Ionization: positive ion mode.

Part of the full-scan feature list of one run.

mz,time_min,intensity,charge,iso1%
145.623,0.26,5.6e5,-,-
199.013,0.26,2.2e5,-,-
205.086,0.31,1.6e5,-,-
241.884,0.37,3.2e5,-,-
285.154,0.37,3.1e5,-,-
156.011,0.37,1.4e5,-,-
160.990,0.42,7.5e5,-,-
186.058,0.42,6.1e5,-,-
161.969,0.42,1.8e5,-,-
420.319,0.47,8.1e5,-,-
159.969,0.47,4.5e5,-,-
197.014,0.47,1.6e5,-,-
170.032,0.52,1.8e5,-,-
113.060,0.52,1.6e5,-,-
203.000,0.58,5.7e5,-,-
275.164,0.58,3.5e5,-,-
293.175,0.58,2.7e5,-,-
109.013,0.58,2.6e5,-,-
146.063,0.58,2.3e5,-,-
158.011,0.58,2.0e5,-,-
201.976,0.58,1.9e5,-,-
159.982,0.58,1.6e5,-,-
236.034,0.63,8.0e5,-,-
189.097,0.63,6.7e5,-,-
227.016,0.63,6.5e5,-,-
177.992,0.63,6.2e5,-,-
216.045,0.63,3.5e5,-,-
280.868,0.63,2.5e5,-,-
323.923,0.63,2.0e5,-,-
134.987,0.68,3.9e5,-,-
312.068,0.68,2.9e5,-,-
347.999,0.68,2.9e5,-,-
203.059,0.68,2.2e5,-,-
143.959,0.73,4.2e5,-,-
225.091,0.73,4.1e5,-,-
197.014,0.73,2.2e5,-,-
289.180,0.73,2.2e5,-,-
271.964,0.73,2.0e5,-,-
126.998,0.73,1.8e5,-,-
193.029,0.73,1.5e5,-,-
270.022,0.79,5.4e5,-,-
175.018,0.79,3.9e5,-,-
202.001,0.79,3.2e5,-,-
221.047,0.79,2.7e5,-,-
203.971,0.79,2.2e5,-,-
201.993,0.79,1.7e5,-,-
110.020,0.84,6.6e5,-,-
160.990,0.84,6.2e5,-,-
253.954,0.84,5.4e5,-,-
203.086,0.84,3.5e5,-,-
237.091,0.84,2.3e5,-,-
146.063,0.84,2.2e5,-,-
135.945,0.84,2.1e5,-,-
177.992,0.89,6.4e5,-,-
159.969,0.89,5.0e5,-,-
114.984,0.89,3.0e5,-,-
145.034,0.94,7.5e5,-,-
202.016,0.94,7.0e5,-,-
170.065,0.94,5.9e5,-,-
129.040,0.94,5.6e5,-,-
145.017,0.94,4.9e5,-,-
145.034,0.94,2.3e5,-,-
150.041,0.94,2.1e5,-,-
201.043,0.94,2.0e5,-,-
1490.844,0.94,1.7e5,-,-
145.620,1.10,6.7e5,-,-
147.112,1.10,2.0e5,-,-
375.224,1.10,2.0e5,-,-
1490.268,1.10,1.5e5,-,-
274.187,1.15,6.4e5,-,-
269.161,1.20,3.9e5,-,-
276.155,1.20,3.3e5,-,-
130.049,1.36,8.1e5,-,-
200.044,1.36,7.2e5,-,-
209.030,1.36,7.0e5,-,-
200.044,1.36,6.3e5,-,-
183.050,1.36,2.8e5,-,-
362.599,1.41,6.1e5,-,-
127.039,1.41,6.0e5,-,-
127.038,1.41,4.4e5,-,-
223.115,1.41,4.3e5,-,-
289.087,1.47,4.7e5,-,-
396.034,1.47,3.6e5,-,-
358.117,1.52,7.8e5,-,-
341.109,1.52,6.2e5,-,-
342.139,1.52,6.1e5,-,-
264.076,1.52,5.0e5,-,-
547.145,1.52,3.0e5,-,-
279.988,1.57,7.8e5,-,-
282.086,1.57,7.1e5,-,-
612.658,1.57,5.9e5,-,-
282.049,1.57,5.8e5,-,-
369.085,1.57,5.8e5,-,-
369.584,1.57,4.9e5,-,-
684.238,1.57,4.2e5,-,-
281.051,1.57,4.0e5,-,-
436.131,1.57,3.0e5,-,-
190.020,1.57,2.7e5,-,-
345.603,1.62,7.9e5,-,-
337.022,1.62,7.6e5,-,-
1027.299,1.62,6.6e5,-,-
703.194,1.62,6.5e5,-,-
678.716,1.62,6.0e5,-,-
361.578,1.62,5.7e5,2,71
199.024,1.62,3.9e5,-,-
723.149,1.62,3.7e5,-,-
709.198,1.62,3.1e5,-,-
558.086,1.67,7.3e5,2,52
686.203,1.67,5.6e5,-,-
201.008,1.67,4.8e5,-,-
379.032,1.67,4.4e5,-,-
182.985,1.67,3.6e5,-,-
360.079,1.67,3.1e5,-,-
691.187,1.73,7.3e5,-,-
840.267,1.73,6.5e5,-,-
693.685,1.73,6.3e5,-,-
554.093,1.73,5.7e5,-,-
603.653,1.73,4.9e5,-,-
238.050,1.73,4.6e5,-,-
387.534,1.73,3.4e5,-,-
441.600,1.78,8.2e5,2,68
685.685,1.78,8.1e5,2,85
468.056,1.78,7.1e5,2,86
165.054,1.78,7.0e5,-,-
442.092,1.78,6.6e5,-,-
596.170,1.78,6.1e5,-,-
855.738,1.78,5.8e5,-,-
522.627,1.78,5.6e5,2,88
522.632,1.83,8.1e5,-,-
522.133,1.83,7.4e5,-,-
549.587,1.83,7.1e5,-,-
145.609,1.83,6.9e5,-,-
549.083,1.83,5.1e5,-,-
203.003,1.83,2.8e5,-,-
204.992,1.83,2.7e5,-,-
391.284,1.83,2.7e5,-,-
229.974,1.88,7.4e5,-,-
317.967,1.88,6.3e5,-,-
454.040,1.88,6.0e5,-,-
245.074,1.88,5.8e5,-,-
203.085,1.88,3.1e5,-,-
324.014,1.88,3.1e5,-,-
203.004,1.94,6.3e5,-,-
348.921,1.94,6.2e5,-,-
361.075,1.94,5.8e5,-,-
454.544,1.94,5.7e5,-,-
231.975,1.94,3.1e5,-,-
234.954,1.99,7.1e5,-,-
236.954,1.99,6.8e5,-,-
245.076,1.99,5.9e5,-,-
249.006,1.99,3.6e5,-,-
283.928,1.99,3.3e5,-,-
238.949,1.99,2.4e5,-,-
152.056,2.04,7.2e5,-,-
177.034,2.04,7.1e5,-,-
187.082,2.04,5.4e5,-,-
285.154,2.04,5.0e5,-,-
200.000,2.04,4.4e5,-,-
203.000,2.04,3.5e5,-,-
279.988,2.04,2.6e5,-,-
216.028,2.04,2.4e5,-,-
188.067,2.04,1.7e5,-,-
158.045,2.09,6.2e5,-,-
202.016,2.09,5.8e5,-,-
186.981,2.09,3.8e5,-,-
219.031,2.09,3.3e5,-,-
221.040,2.09,2.7e5,-,-
159.969,2.09,2.2e5,-,-
205.015,2.09,1.8e5,-,-
130.050,2.14,6.7e5,-,-
274.092,2.14,6.0e5,-,-
174.033,2.14,2.9e5,-,-
233.982,2.14,2.9e5,-,-
130.049,2.20,6.5e5,-,-
182.985,2.20,5.2e5,-,-
203.085,2.25,6.3e5,-,-
177.034,2.30,7.5e5,-,-
176.984,2.30,4.2e5,-,-
110.020,2.30,4.0e5,-,-
216.028,2.30,2.8e5,-,-
146.063,2.30,2.3e5,-,-
211.092,2.30,1.9e5,-,-
184.986,2.35,6.9e5,-,-
272.010,2.35,6.4e5,-,-
145.032,2.35,5.3e5,-,-
162.058,2.35,4.2e5,-,-
261.036,2.35,3.6e5,-,-
202.077,2.35,2.6e5,-,-
227.016,2.41,4.0e5,-,-
255.943,2.41,3.0e5,-,-
273.014,2.41,2.7e5,-,-
155.995,2.41,1.6e5,-,-
239.936,2.46,6.9e5,-,-
269.995,2.46,4.8e5,-,-
229.005,2.46,4.2e5,-,-
186.058,2.46,2.6e5,-,-
146.063,2.46,2.5e5,-,-
427.378,2.46,2.4e5,-,-
252.980,2.46,2.3e5,-,-
261.033,2.46,2.3e5,-,-
144.958,2.46,1.8e5,-,-
291.011,2.51,7.5e5,-,-
175.024,2.51,5.9e5,-,-
187.081,2.51,5.5e5,-,-
160.990,2.51,5.1e5,-,-
441.899,2.51,4.7e5,-,-
343.923,2.51,4.2e5,-,-
275.164,2.51,3.6e5,-,-
193.929,2.51,2.4e5,-,-
207.159,2.51,1.9e5,-,-
186.058,2.56,5.7e5,-,-
215.016,2.56,5.4e5,-,-
143.959,2.56,3.6e5,-,-
291.950,2.56,3.6e5,-,-
306.003,2.56,3.3e5,-,-
221.047,2.56,3.1e5,-,-
185.066,2.56,3.0e5,-,-
289.956,2.56,2.1e5,-,-
147.029,2.56,1.5e5,-,-
236.034,2.62,5.3e5,-,-
202.078,2.62,4.2e5,-,-
205.016,2.62,3.1e5,-,-
172.018,2.62,2.3e5,-,-
281.052,2.62,1.8e5,-,-
158.011,2.62,1.8e5,-,-
158.974,2.67,6.6e5,-,-
243.026,2.67,5.8e5,-,-
110.020,2.67,5.2e5,-,-
341.934,2.67,5.1e5,-,-
177.032,2.67,4.4e5,-,-
225.091,2.67,3.9e5,-,-
158.973,2.67,3.3e5,-,-
134.987,2.67,3.1e5,-,-
216.045,2.67,3.1e5,-,-
202.001,2.67,3.0e5,-,-
214.090,2.67,2.9e5,-,-
219.019,2.67,2.7e5,-,-
189.079,2.67,2.5e5,-,-
129.018,2.67,2.3e5,-,-
143.959,2.67,2.3e5,-,-
280.995,2.67,2.2e5,-,-
273.980,2.67,1.8e5,-,-
298.016,2.72,4.4e5,-,-
174.033,2.72,3.2e5,-,-
270.021,2.72,2.1e5,-,-
197.014,2.72,1.6e5,-,-
177.992,2.77,2.5e5,-,-
114.984,2.77,2.2e5,-,-
391.284,2.82,3.9e5,-,-
195.044,2.82,1.5e5,-,-
176.984,2.88,3.8e5,-,-
433.331,2.88,3.4e5,-,-
220.003,2.88,2.9e5,-,-
237.091,2.88,2.3e5,-,-
273.980,2.88,2.1e5,-,-
303.010,2.88,1.7e5,-,-
174.034,2.93,7.3e5,-,-
275.164,2.93,3.9e5,-,-
203.053,2.93,3.2e5,-,-
177.992,2.93,3.1e5,-,-
160.989,2.93,2.9e5,-,-
325.113,2.93,2.7e5,-,-
189.097,2.98,6.0e5,-,-
186.058,2.98,5.4e5,-,-
205.016,2.98,4.4e5,-,-
216.045,2.98,3.1e5,-,-
159.969,2.98,2.9e5,-,-
270.022,2.98,2.8e5,-,-
135.945,2.98,2.7e5,-,-
279.159,2.98,2.1e5,-,-
236.034,3.03,5.6e5,-,-
202.078,3.03,5.4e5,-,-
297.980,3.03,5.0e5,-,-
110.020,3.03,4.8e5,-,-
183.969,3.03,3.5e5,-,-
216.028,3.03,3.2e5,-,-
219.044,3.03,3.0e5,-,-
175.977,3.03,2.1e5,-,-
241.884,3.03,1.7e5,-,-
189.097,3.09,6.5e5,-,-
203.000,3.09,4.0e5,-,-
233.946,3.09,3.4e5,-,-
280.051,3.09,3.1e5,-,-
260.034,3.09,2.9e5,-,-
202.001,3.09,2.6e5,-,-
114.984,3.09,2.4e5,-,-
219.019,3.09,2.3e5,-,-
247.998,3.14,5.5e5,-,-
293.175,3.14,2.9e5,-,-
333.962,3.14,2.5e5,-,-
224.996,3.14,2.3e5,-,-
523.131,3.14,2.3e5,-,-
142.979,3.14,1.9e5,-,-
193.052,3.14,1.7e5,-,-
170.066,3.14,1.6e5,-,-
183.969,3.19,7.9e5,-,-
186.058,3.19,5.5e5,-,-
200.000,3.19,5.4e5,-,-
226.996,3.19,3.6e5,-,-
247.997,3.19,2.7e5,-,-
179.000,3.19,2.5e5,-,-
201.980,3.19,1.8e5,-,-
101.149,3.19,1.3e5,-,-
236.034,3.24,6.0e5,-,-
182.985,3.24,5.8e5,-,-
201.008,3.24,4.6e5,-,-
243.019,3.24,3.3e5,-,-
361.078,3.24,3.2e5,-,-
159.969,3.24,3.0e5,-,-
201.993,3.24,2.2e5,-,-
130.979,3.24,2.0e5,-,-
176.997,3.24,1.7e5,-,-
211.092,3.24,1.5e5,-,-
298.017,3.30,6.5e5,-,-
219.044,3.30,6.3e5,-,-
177.992,3.30,5.0e5,-,-
260.034,3.30,5.0e5,-,-
203.000,3.30,4.0e5,-,-
328.139,3.30,3.4e5,-,-
270.021,3.30,2.9e5,-,-
220.003,3.30,2.7e5,-,-
189.079,3.30,2.3e5,-,-
145.966,3.30,1.5e5,-,-
310.128,3.35,4.2e5,-,-
227.016,3.35,2.7e5,-,-
134.987,3.35,2.4e5,-,-
180.102,3.35,2.4e5,-,-
226.996,3.35,2.2e5,-,-
245.982,3.35,1.9e5,-,-
146.063,3.35,1.5e5,-,-
149.023,3.35,1.5e5,-,-
288.031,3.40,5.4e5,-,-
176.984,3.40,4.8e5,-,-
262.049,3.40,4.3e5,-,-
160.989,3.40,3.9e5,-,-
219.031,3.40,3.7e5,-,-
183.969,3.40,2.7e5,-,-
325.975,3.40,2.7e5,-,-
229.975,3.40,2.2e5,-,-
118.943,3.40,2.2e5,-,-
281.051,3.40,2.0e5,-,-
140.996,3.40,1.5e5,-,-
203.086,3.45,5.5e5,-,-
189.097,3.45,5.3e5,-,-
231.975,3.45,3.7e5,-,-
214.090,3.45,3.0e5,-,-
175.018,3.45,2.6e5,-,-
283.263,3.45,1.8e5,-,-
174.034,3.50,5.4e5,-,-
219.027,3.50,4.7e5,-,-
1499.407,3.50,1.5e5,-,-
160.990,3.56,6.3e5,-,-
219.031,3.56,4.4e5,-,-
185.066,3.56,2.8e5,-,-
179.000,3.56,2.2e5,-,-
218.044,3.61,8.0e5,-,-
291.951,3.61,4.8e5,-,-
273.980,3.61,3.3e5,-,-
159.969,3.61,2.9e5,-,-
130.979,3.61,2.2e5,-,-
204.016,3.61,2.1e5,-,-
262.013,3.61,2.1e5,-,-
193.052,3.61,2.0e5,-,-
110.020,3.61,1.7e5,-,-
202.078,3.66,7.1e5,-,-
179.037,3.66,6.8e5,-,-
227.016,3.66,2.9e5,-,-
283.138,3.66,2.8e5,-,-
201.993,3.66,2.1e5,-,-
179.036,3.71,3.3e5,-,-
189.938,3.71,2.2e5,-,-
201.019,3.71,2.1e5,-,-
234.018,3.71,2.1e5,-,-
285.154,3.77,5.5e5,-,-
110.020,3.77,5.2e5,-,-
218.043,3.77,3.5e5,-,-
144.958,3.77,3.0e5,-,-
262.050,3.77,2.1e5,-,-
197.014,3.77,2.1e5,-,-
161.969,3.77,1.8e5,-,-
1499.586,3.77,1.7e5,-,-
279.988,3.77,1.7e5,-,-
298.017,3.82,8.0e5,-,-
236.034,3.82,7.8e5,-,-
145.584,3.82,6.1e5,-,-
202.015,3.82,6.0e5,-,-
288.032,3.82,5.2e5,-,-
221.047,3.82,2.0e5,-,-
1497.420,3.82,1.7e5,-,-
1495.170,3.82,1.6e5,-,-
140.995,3.82,1.5e5,-,-
155.995,3.87,2.8e5,-,-
189.079,3.87,2.1e5,-,-
175.018,3.87,1.9e5,-,-
1495.521,3.87,1.7e5,-,-
1490.412,3.87,1.6e5,-,-
182.985,3.92,5.9e5,-,-
227.016,3.92,4.6e5,-,-
205.016,3.92,4.5e5,-,-
159.969,3.92,3.8e5,-,-
